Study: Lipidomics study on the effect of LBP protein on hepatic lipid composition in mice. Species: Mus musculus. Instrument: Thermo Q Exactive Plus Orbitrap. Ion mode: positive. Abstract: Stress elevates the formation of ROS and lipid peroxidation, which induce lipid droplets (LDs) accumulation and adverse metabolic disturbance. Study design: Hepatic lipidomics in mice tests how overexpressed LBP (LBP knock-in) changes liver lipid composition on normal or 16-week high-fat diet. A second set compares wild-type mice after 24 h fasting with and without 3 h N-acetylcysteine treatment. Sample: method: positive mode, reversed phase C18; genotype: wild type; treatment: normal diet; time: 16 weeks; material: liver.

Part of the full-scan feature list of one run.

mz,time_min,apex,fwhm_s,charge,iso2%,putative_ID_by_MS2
830.7316,17.13,2.2e7,17,-,-,
845.7030,17.13,4.2e6,17,-,-,
1639.4736,17.13,3.7e6,8,1,-,
864.8042,17.21,3.4e7,5,1,-,TG 51:1; C54H102O6 [M+NH4]+
890.8197,17.21,3.8e6,7,1,-,TG 53:2; C56H104O6 [M+NH4]+
869.7596,17.21,3.7e6,5,1,-,
892.8346,17.21,3.4e6,5,1,-,
565.5211,17.21,3.4e6,7,1,-,
822.7575,17.21,1.8e6,12,-,-,TG 48:1; C51H96O6 [M+NH4]+
1676.4953,17.21,1.7e6,7,1,69,
838.7886,17.24,1.3e8,5,1,18,TG 49:0; C52H100O6 [M+NH4]+
843.7440,17.24,1.6e7,5,1,17,
923.8863,17.24,3.1e6,5,-,-,
1650.4818,17.24,3.0e6,7,1,68,
1646.5309,17.24,1.9e6,5,1,-,
859.7186,17.24,1.8e6,5,1,-,
904.8354,17.32,3.6e7,6,1,-,TG 54:2; C57H106O6 [M+NH4]+
906.8482,17.32,3.1e7,5,1,-,
883.7746,17.32,2.7e7,5,1,-,
948.8991,17.32,2.3e7,5,1,24,
962.9144,17.32,2.1e7,5,1,-,
1718.5434,17.32,6.0e6,6,1,102,
935.8873,17.32,3.7e6,7,-,-,
852.8047,17.34,4.7e9,6,1,19,
878.8195,17.34,1.3e9,5,1,25,TG 52:1; C55H104O6 [M+NH4]+
579.5368,17.34,1.6e8,6,1,9,C37H71O4+
551.5054,17.34,9.6e7,6,1,8,
922.8827,17.34,5.8e7,6,1,23,
213.1975,17.34,5.0e7,6,2,-,
936.8984,17.34,4.8e7,7,1,22,
213.2041,17.34,3.5e7,6,2,-,
1713.5900,17.34,2.9e7,6,1,79,
213.4482,17.34,2.8e7,6,-,-,
213.4548,17.34,2.0e7,6,-,-,
577.5211,17.34,1.6e7,5,1,-,C37H69O4+
605.5528,17.34,1.6e7,5,1,-,C39H73O4+
219.7013,17.34,1.5e7,5,-,-,
219.9520,17.34,9.5e6,5,-,-,
219.7081,17.34,8.8e6,5,-,-,
219.9588,17.34,5.7e6,7,-,-,
